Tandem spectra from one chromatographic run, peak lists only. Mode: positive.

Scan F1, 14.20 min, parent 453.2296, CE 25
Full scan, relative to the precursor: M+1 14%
      M/Z intensity
 102.1283       999
 200.8697        21

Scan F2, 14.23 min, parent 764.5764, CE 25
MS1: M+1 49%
      M/Z intensity
 102.1283       999
 671.3768        24
 691.8995        22
 213.2567        21
 129.9704        20

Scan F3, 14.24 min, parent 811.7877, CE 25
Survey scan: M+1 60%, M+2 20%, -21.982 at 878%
      M/Z intensity
 811.7850       999
 226.8765        13
 135.8895        11
 102.8995        10

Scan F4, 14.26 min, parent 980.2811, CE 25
      M/Z intensity
 299.0619       999
 359.0288       753
 355.0696       572
 239.0952       569
 429.0881       375
 167.0553       365
 225.0426       334
  91.0580       253
 415.0369       238
 285.0104       171
 149.0451       127
 221.0847       118
 281.0515       106
 344.9775       105
 503.1057        78
 418.9955        60
 341.0172        54
 254.0905        33

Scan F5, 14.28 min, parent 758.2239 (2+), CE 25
      M/Z intensity
 299.0619       999
 184.0730       474
 359.0283       390
 355.0694       287
 415.0366       286
 578.8922       237
 167.0555       205
 429.0873       190
 239.0945       189
  97.4806       152
 578.7009       143
 886.0231       141
 114.6436       130
1489.5179       123
1049.7460       119
 149.0452       118
1464.7976       118
 265.6181       114

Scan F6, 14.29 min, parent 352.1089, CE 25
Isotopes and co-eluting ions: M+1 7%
      M/Z intensity
 102.1283       999
  97.4822       104
 123.1525        23
 285.5081        21
  94.7042        21

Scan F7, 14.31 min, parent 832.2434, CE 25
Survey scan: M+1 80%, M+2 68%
      M/Z intensity
 355.0695       999
 299.0616       867
 578.8687       565
 239.0952       489
 184.0734       358
 359.0275       350
 691.6486       332
  91.0581       327
 285.0095       322
 690.6542       240
 225.0420       201
 189.8877       187
 167.0563       180
 712.4980       179
 418.9949       178
 252.9995       162
 732.7374       157
 174.0066       153

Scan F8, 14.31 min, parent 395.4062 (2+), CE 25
      M/Z intensity
 395.4056       999
 386.8923       980
 387.3937       297
 337.8497        93
 732.7418        45
  97.4818        44
 522.5974        37
 338.3518        28
 123.0926        25
 372.8775        22

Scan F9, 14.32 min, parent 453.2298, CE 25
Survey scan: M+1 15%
      M/Z intensity
 102.1283       999

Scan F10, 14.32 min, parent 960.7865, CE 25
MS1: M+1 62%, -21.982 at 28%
      M/Z intensity
 960.7838       999
 500.0828        10
 159.1584         9
 355.2995         9
 319.9786         8
 356.0230         8
 354.7430         8
 152.0863         7

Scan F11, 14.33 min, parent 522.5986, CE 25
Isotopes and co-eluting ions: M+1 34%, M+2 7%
      M/Z intensity
 522.5978       999
 229.9662        26
 291.1688        25
 247.2953        23
 175.1115        23
  87.9875        23

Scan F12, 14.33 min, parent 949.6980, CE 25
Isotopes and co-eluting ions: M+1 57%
      M/Z intensity
 194.0161       999
 937.1739       950
 575.3929       881
 293.1759       835
 184.8488       799
 131.9966       747

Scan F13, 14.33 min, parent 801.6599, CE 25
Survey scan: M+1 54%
      M/Z intensity
 801.6571       999
 184.0729       356
 578.8646       193
 517.3880       141
  89.0730        66
 598.6600        59
 173.2170        58
 534.1331        52
 184.7941        51
  80.1095        49

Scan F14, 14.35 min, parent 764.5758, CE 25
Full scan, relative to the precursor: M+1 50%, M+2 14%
      M/Z intensity
 102.1283       999
 403.2082        21

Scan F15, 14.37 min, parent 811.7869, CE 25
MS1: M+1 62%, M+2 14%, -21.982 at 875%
      M/Z intensity
 811.7851       999
 735.5271        11
 235.8829        10
 193.7908         9
 528.0624         9

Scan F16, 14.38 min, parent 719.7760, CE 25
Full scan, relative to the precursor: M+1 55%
      M/Z intensity
 719.7751       999
 198.1855       352
 522.5980       250
  79.9753        62
 595.6411        58
 125.1080        41
 184.0745        26
 449.2005        18
 424.3271        17
 594.6418        16
 397.4788        16
 654.1353        16
 568.3976        15
 126.1102        13
 151.0560        13

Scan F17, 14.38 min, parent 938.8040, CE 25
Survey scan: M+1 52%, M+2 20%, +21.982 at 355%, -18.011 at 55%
      M/Z intensity
 264.2688       999
 920.7847       122
 282.2799       119
 502.4930       114
 252.2685       110
 438.0391        77
 151.8501        71
 230.0115        67
  78.1142        65
 123.9178        62
  77.0200        60

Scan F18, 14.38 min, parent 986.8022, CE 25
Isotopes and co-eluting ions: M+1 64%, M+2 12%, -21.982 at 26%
      M/Z intensity
 986.7999       999
 911.8091        10
 355.8352         9
 618.0204         9
 292.2676         8
 328.9587         8
 144.9345         8
 414.9977         8
 431.2297         8
 329.0948         7
 324.8894         7
 172.8544         7

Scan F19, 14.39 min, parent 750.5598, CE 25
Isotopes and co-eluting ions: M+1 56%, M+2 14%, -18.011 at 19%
      M/Z intensity
  88.1127       999
  97.4795        85
  97.4854        49
 184.0731        46
 184.5871        42
 143.4164        40
  84.3827        40
  85.8002        39

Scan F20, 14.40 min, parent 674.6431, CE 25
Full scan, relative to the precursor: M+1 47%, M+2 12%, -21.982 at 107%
      M/Z intensity
 674.6426       999
 674.4016         6

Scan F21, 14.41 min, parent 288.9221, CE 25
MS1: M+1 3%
      M/Z intensity
  90.9773       999
 220.9349       382
  97.4808       129
 109.2166        32

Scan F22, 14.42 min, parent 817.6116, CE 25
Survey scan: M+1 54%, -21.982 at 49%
      M/Z intensity
 817.6102       999
 184.0740       331
 164.9212        63
 465.7316        50
 491.4716        49
  99.8825        47
 131.0155        41

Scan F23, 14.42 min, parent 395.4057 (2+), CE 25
      M/Z intensity
 386.8922       999
 395.4056       929
 387.3943       291
 337.8499       100
 732.7429        60
  97.4831        38
 123.0922        26
 372.8773        26
 733.7508        25
 522.5972        25
 715.7188        24
 358.3633        24
 338.3537        24

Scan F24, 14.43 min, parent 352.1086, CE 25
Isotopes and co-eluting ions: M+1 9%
      M/Z intensity
 102.1283       999
 115.9014        25

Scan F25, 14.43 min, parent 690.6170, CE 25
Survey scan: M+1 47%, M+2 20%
      M/Z intensity
 592.5254       999
 570.5472       903
 120.9665       787
 690.6146       625
 485.0130       488
 152.9208       417

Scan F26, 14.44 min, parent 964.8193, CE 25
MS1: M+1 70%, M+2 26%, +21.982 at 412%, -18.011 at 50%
      M/Z intensity
 264.2690       999
 520.5082        95
 502.4953        69
 282.2794        69
 252.2693        53
 883.4343        49
 849.6505        49
 921.1667        46
  75.0214        42

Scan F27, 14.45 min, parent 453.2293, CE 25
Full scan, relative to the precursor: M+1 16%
      M/Z intensity
 102.1283       999

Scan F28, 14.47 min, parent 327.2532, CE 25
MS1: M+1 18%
      M/Z intensity
 327.2520       999
 127.1119       493
  89.0601       478
 109.1014       418
  95.0867       335
  81.0707       305
 186.7750       248
 151.0141       240

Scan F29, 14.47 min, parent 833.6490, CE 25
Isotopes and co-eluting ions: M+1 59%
      M/Z intensity
 661.5024       999
 355.0707       646
 299.0615       587
 239.0948       508
 603.4605       477
 531.4372       436
 787.6358       385
 477.3210       331
 405.2974       322
 300.0627       293
 184.0742       279
 356.0690       268
 491.3359       259
 391.2807       254
 167.0565       252
 240.0930       209
 219.0302       202
  91.0580       200

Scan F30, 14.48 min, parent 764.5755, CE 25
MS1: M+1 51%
      M/Z intensity
 102.1283       999
 701.9940        26
 637.2654        26
 687.8337        23
 136.0342        21

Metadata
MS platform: Thermo Q Exactive Orbitrap
Run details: run type: pooled QC; method: positive ion mode; sample source: Renal cancer cells (RCC4) Factor Value[Ion; chromatography: Reversed phase; ACQUITY UPLC CSH C18 (150 x 2.1mm,1.7um); material: Renal cancer cells (RCC4)
Study: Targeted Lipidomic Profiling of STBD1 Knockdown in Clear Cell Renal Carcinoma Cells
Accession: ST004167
